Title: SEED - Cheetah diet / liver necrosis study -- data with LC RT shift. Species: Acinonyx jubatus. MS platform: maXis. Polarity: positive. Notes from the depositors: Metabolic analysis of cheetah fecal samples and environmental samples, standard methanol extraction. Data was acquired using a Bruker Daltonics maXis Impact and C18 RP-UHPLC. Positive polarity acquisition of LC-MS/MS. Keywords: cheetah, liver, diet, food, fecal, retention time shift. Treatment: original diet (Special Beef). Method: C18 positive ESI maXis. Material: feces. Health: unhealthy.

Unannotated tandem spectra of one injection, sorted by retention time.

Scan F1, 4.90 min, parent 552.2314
-----
* 107.0869: 7
* 133.1059: 6
* 147.1165: 8
* 161.1300: 6
* 201.1649: 9
* 215.1796: 10
* 229.1897: 6
* 355.2658: 7
* 393.2115: 33
* 394.2166: 14
* 395.2285: 92
* 396.2300: 29
* 397.2285: 6
* 397.2694: 6
* 411.2216: 58
* 412.2221: 14
* 413.2373: 96
* 414.2419: 31
* 415.2451: 10
* 417.1299: 8
* 429.2296: 21
* 431.2473: 36
* 432.2538: 6
* 433.2532: 6
* 449.2646: 7
* 491.1784: 15
* 493.1943: 100
* 494.1932: 27
* 495.1956: 11
* 509.1880: 28
* 510.1942: 11
* 511.2048: 61
* 512.2082: 29
* 513.2078: 8
* 527.1982: 20
* 549.3363: 11
-----

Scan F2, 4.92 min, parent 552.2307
-----
* 107.0846: 5
* 109.1015: 5
* 142.9382: 6
* 147.1201: 5
* 187.1515: 5
* 215.1834: 7
* 327.1367: 5
* 344.1577: 6
* 393.2106: 56
* 394.2122: 13
* 395.2278: 67
* 396.2300: 17
* 411.2203: 78
* 412.2241: 19
* 413.2367: 100
* 414.2426: 30
* 417.2307: 7
* 427.2156: 6
* 429.2331: 38
* 431.2489: 22
* 447.2516: 5
* 481.2444: 5
* 491.1760: 25
* 492.1732: 9
* 493.1932: 75
* 494.1965: 19
* 495.1906: 12
* 509.1902: 33
* 510.1842: 12
* 511.2043: 37
* 512.2071: 7
* 527.1971: 27
* 528.2045: 9
* 545.2156: 7
* 546.2118: 7
* 549.3387: 9
-----

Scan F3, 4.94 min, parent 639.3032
-----
* 123.1160: 7
* 124.0755: 8
* 148.0738: 11
* 164.1084: 9
* 166.0839: 7
* 180.1021: 7
* 192.1037: 8
* 193.1327: 8
* 223.1081: 25
* 273.1225: 7
* 301.1547: 100
* 302.1585: 34
* 303.1662: 15
* 323.1519: 7
* 328.1396: 11
* 329.1502: 34
* 330.1541: 8
* 331.1666: 11
* 351.1819: 7
* 353.1510: 9
* 371.1617: 18
* 383.1562: 7
* 401.1701: 18
* 402.1774: 9
* 413.1753: 19
* 414.1761: 7
* 429.1663: 91
* 430.1688: 23
* 431.1805: 81
* 432.1851: 31
* 498.2160: 9
* 512.2116: 7
* 516.2359: 42
* 517.2342: 11
* 532.2362: 7
* 639.3000: 37
-----

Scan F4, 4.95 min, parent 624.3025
-----
* 475.9978: 2
* 477.9897: 4
* 540.0063: 10
* 558.0174: 3
* 622.0294: 100
-----

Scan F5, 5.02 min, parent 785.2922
-----
* 166.0877: 6
* 328.0828: 2
* 330.0990: 10
* 331.1013: 2
* 463.1028: 3
* 660.2081: 100
* 661.2103: 44
* 662.2111: 8
* 783.2798: 3
-----

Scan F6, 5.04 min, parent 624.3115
-----
* 393.9710: 2
* 455.9905: 2
* 475.9960: 2
* 477.9898: 4
* 540.0067: 11
* 558.0176: 3
* 622.0286: 100
-----

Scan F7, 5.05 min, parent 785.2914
-----
* 166.0869: 7
* 168.1016: 2
* 180.1021: 3
* 330.0973: 13
* 453.1671: 2
* 463.0968: 3
* 660.2074: 100
* 661.2101: 44
* 662.2125: 10
* 663.2167: 3
* 783.2665: 2
-----

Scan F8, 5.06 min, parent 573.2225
-----
* 100.0774: 4
* 123.0412: 4
* 142.9390: 9
* 164.9203: 17
* 165.0895: 5
* 166.0852: 20
* 180.1015: 5
* 283.0638: 13
* 284.0679: 4
* 329.0825: 4
* 430.1280: 7
* 448.1379: 100
* 449.1446: 56
* 450.1505: 26
* 451.1528: 7
* 456.3443: 6
* 493.1992: 4
* 511.2112: 6
* 529.2156: 4
* 531.2128: 4
* 570.3598: 4
* 573.2211: 4
-----

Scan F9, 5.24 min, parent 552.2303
-----
* 95.0854: 5
* 107.0865: 3
* 135.1191: 3
* 136.9235: 4
* 149.1312: 5
* 161.1314: 3
* 163.1483: 5
* 175.1453: 5
* 180.1017: 3
* 201.1618: 6
* 269.1062: 3
* 331.0528: 3
* 357.2780: 3
* 358.2894: 3
* 395.2276: 88
* 396.2304: 18
* 397.2235: 3
* 397.2704: 3
* 413.2380: 100
* 414.2404: 24
* 415.2404: 6
* 429.2318: 3
* 430.1871: 3
* 431.2485: 33
* 432.2495: 6
* 449.2580: 6
* 475.1865: 3
* 493.1938: 89
* 494.1957: 28
* 495.1957: 8
* 511.2028: 79
* 512.2067: 24
* 513.2064: 8
* 529.2131: 37
* 530.2189: 8
* 531.2171: 6
-----

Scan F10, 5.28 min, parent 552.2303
-----
* 93.0710: 2
* 107.0861: 2
* 135.1185: 3
* 147.1168: 3
* 149.1303: 2
* 215.1807: 4
* 272.9956: 2
* 319.1572: 3
* 357.2777: 8
* 393.2070: 2
* 395.2263: 84
* 396.2293: 19
* 397.2347: 4
* 399.1180: 3
* 411.1171: 2
* 411.2275: 3
* 413.2368: 90
* 414.2394: 26
* 415.1105: 2
* 415.2466: 4
* 429.2358: 3
* 431.2482: 29
* 432.2475: 11
* 449.2624: 6
* 493.1945: 70
* 494.1986: 18
* 495.1981: 6
* 511.2038: 100
* 512.2055: 27
* 513.2070: 8
* 515.1954: 2
* 529.2153: 80
* 530.2162: 20
* 531.2108: 6
* 547.2237: 17
* 548.2270: 5
-----

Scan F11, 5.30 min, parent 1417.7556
-----
* 339.2691: 4
* 357.2796: 100
* 358.2829: 27
* 359.2870: 3
* 375.2903: 23
* 376.2938: 5
* 473.2575: 2
* 749.5731: 3
* 767.5839: 6
* 768.5886: 3
* 785.5931: 2
* 847.5364: 3
* 848.5403: 2
* 865.5499: 4
* 866.5492: 2
-----

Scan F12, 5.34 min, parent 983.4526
-----
* 142.9391: 5
* 357.2791: 16
* 358.2813: 3
* 397.2724: 100
* 398.2751: 15
* 399.2717: 4
* 413.2502: 4
* 511.2025: 12
* 512.2114: 4
* 517.2253: 17
* 529.2158: 25
* 530.2179: 14
* 535.2265: 3
* 547.2249: 10
* 787.5192: 10
* 789.5164: 4
* 885.4870: 49
* 886.4904: 34
* 887.4906: 14
* 888.4875: 7
-----

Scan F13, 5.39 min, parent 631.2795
-----
* 180.1019: 14
* 303.1739: 9
* 329.1179: 50
* 330.1219: 9
* 331.1121: 2
* 341.1219: 7
* 347.0654: 2
* 347.1281: 80
* 348.1305: 19
* 349.1355: 3
* 359.1298: 11
* 365.1393: 55
* 366.1406: 9
* 367.1471: 2
* 369.1299: 3
* 377.1401: 10
* 378.1465: 2
* 381.1093: 2
* 383.1284: 4
* 385.1451: 5
* 399.1283: 3
* 400.1297: 6
* 401.1381: 9
* 452.1868: 15
* 453.1908: 4
* 462.2118: 3
* 470.2075: 2
* 506.1979: 18
* 507.2036: 7
* 508.2105: 31
* 509.2139: 10
* 524.2086: 2
* 525.2141: 3
* 587.2922: 4
* 629.2655: 2
* 631.2815: 100
-----

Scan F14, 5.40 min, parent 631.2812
-----
* 140.0657: 6
* 180.1003: 15
* 181.1060: 5
* 218.0483: 4
* 303.1733: 7
* 329.1162: 81
* 330.1177: 13
* 341.1124: 8
* 347.1278: 95
* 348.1295: 21
* 359.1284: 19
* 360.1364: 3
* 365.1385: 81
* 366.1436: 18
* 367.1424: 4
* 377.1401: 9
* 381.1103: 6
* 383.1418: 8
* 385.1458: 5
* 399.1071: 4
* 400.1333: 7
* 401.1343: 9
* 403.1585: 4
* 452.1867: 21
* 453.1882: 5
* 462.2105: 4
* 464.2162: 3
* 506.1962: 27
* 507.1988: 7
* 508.2107: 47
* 509.2124: 12
* 524.2032: 6
* 629.2640: 3
* 631.2778: 100
-----

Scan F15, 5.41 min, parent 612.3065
-----
* 146.0589: 4
* 180.1023: 14
* 190.0843: 4
* 202.0841: 53
* 203.0873: 3
* 281.1652: 3
* 303.1711: 5
* 313.1525: 100
* 314.1548: 12
* 325.1526: 53
* 326.1573: 5
* 329.1166: 4
* 366.1512: 3
* 490.2325: 8
* 508.2062: 3
-----

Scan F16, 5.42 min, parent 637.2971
-----
* 180.1034: 8
* 224.0649: 28
* 225.0682: 5
* 301.1568: 8
* 303.1728: 6
* 304.1672: 5
* 307.1685: 5
* 313.1553: 13
* 325.1454: 5
* 335.1339: 100
* 336.1397: 14
* 347.1342: 20
* 348.1399: 5
* 353.1453: 6
* 387.1323: 25
* 388.1353: 9
* 389.1463: 9
* 405.1292: 6
* 492.1985: 5
* 510.2195: 6
* 512.2146: 16
* 617.2886: 18
* 637.2963: 43
-----

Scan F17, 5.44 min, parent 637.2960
-----
* 180.1016: 13
* 224.0671: 41
* 225.0594: 4
* 271.1412: 4
* 299.1457: 4
* 301.1545: 13
* 303.1739: 6
* 313.1535: 16
* 314.1568: 6
* 325.1518: 4
* 329.1111: 3
* 333.1170: 4
* 335.1346: 100
* 336.1380: 15
* 345.1639: 5
* 347.1325: 44
* 348.1384: 6
* 351.1227: 4
* 353.1508: 4
* 365.1449: 8
* 367.1442: 3
* 387.1320: 38
* 388.1357: 19
* 389.1528: 4
* 410.6584: 3
* 492.2070: 12
* 493.2109: 3
* 494.1998: 3
* 512.2144: 18
* 513.2278: 7
* 617.2874: 23
* 618.2964: 13
* 619.2924: 4
* 635.2802: 10
* 637.2964: 60
-----

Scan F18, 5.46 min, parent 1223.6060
-----
* 313.1517: 3
* 347.1282: 4
* 365.1387: 2
* 452.1879: 2
* 506.1943: 2
* 508.2140: 7
* 509.2097: 2
* 615.3177: 7
* 617.2969: 2
* 631.2811: 100
* 632.2846: 31
* 633.2901: 7
* 635.2800: 2
* 637.2961: 8
* 1223.6073: 36
-----

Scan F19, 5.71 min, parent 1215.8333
-----
* 435.2465: 5
* 436.2435: 4
* 805.5250: 4
* 819.5192: 11
* 820.5171: 16
* 821.5275: 100
* 822.5239: 47
* 823.5391: 93
* 824.5433: 47
* 825.5378: 15
* 826.5406: 4
* 827.5267: 7
-----

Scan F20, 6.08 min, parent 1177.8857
-----
* 339.2694: 7
* 357.2800: 100
* 358.2834: 27
* 359.2863: 3
* 375.2902: 18
* 376.2939: 5
* 393.3005: 2
* 767.5832: 3
* 785.5934: 13
* 786.5966: 7
-----

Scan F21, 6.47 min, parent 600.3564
-----
* 497.3600: 6
* 498.3655: 6
* 557.2767: 4
* 559.3344: 22
* 560.3428: 7
* 561.3433: 4
* 577.3422: 100
* 578.3441: 20
* 579.3447: 8
* 595.3557: 38
* 596.3536: 10
-----

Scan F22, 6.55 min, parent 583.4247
-----
* 175.1134: 5
* 293.1778: 30
* 294.1844: 9
* 311.1887: 100
* 312.1931: 19
* 329.2026: 90
* 330.2023: 22
* 347.2114: 58
* 348.2149: 13
* 483.3136: 5
* 547.2791: 8
* 548.2764: 7
* 558.0126: 5
* 566.3071: 6
* 583.4328: 15
-----

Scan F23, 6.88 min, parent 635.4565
-----
* 224.0653: 6
* 261.1028: 14
* 319.1946: 10
* 321.2413: 9
* 335.1404: 8
* 336.1318: 6
* 337.2071: 73
* 338.2040: 15
* 339.1966: 6
* 343.2189: 7
* 351.1762: 6
* 353.1953: 8
* 355.2146: 100
* 356.2163: 35
* 373.2258: 12
* 633.4205: 6
-----

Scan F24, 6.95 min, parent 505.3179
-----
* 133.0865: 6
* 166.0901: 4
* 473.2955: 5
* 491.3120: 4
* 502.3067: 10
* 502.3513: 8
* 502.8031: 5
* 503.3559: 17
* 505.3178: 100
-----

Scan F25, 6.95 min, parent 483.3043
-----
* 89.0598: 14
* 123.0869: 4
* 313.2802: 6
* 333.1894: 5
* 480.7975: 8
* 481.2497: 6
* 483.3023: 100
-----

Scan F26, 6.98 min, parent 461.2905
-----
* 144.0797: 7
* 165.0909: 10
* 177.0891: 8
* 397.2413: 19
* 433.2567: 12
* 451.2742: 11
* 458.2770: 9
* 458.7858: 8
* 459.3260: 19
* 461.2871: 100
-----

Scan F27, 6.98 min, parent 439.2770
-----
* 89.0585: 7
* 95.0877: 7
* 121.1032: 15
* 133.0853: 11
* 144.0739: 7
* 149.1349: 8
* 165.0889: 10
* 177.1104: 9
* 337.2093: 8
* 436.2728: 13
* 439.2758: 100
-----

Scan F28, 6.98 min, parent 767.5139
-----
* 133.0843: 1
* 177.1141: 1
* 767.5130: 100
-----

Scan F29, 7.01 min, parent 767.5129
-----
* 178.1210: 1
* 353.1816: 1
* 357.2713: 1
* 359.2961: 1
* 399.2898: 1
* 480.2348: 1
* 767.5132: 100
-----

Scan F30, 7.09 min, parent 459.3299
-----
* 457.3284: 19
* 459.3289: 100
-----
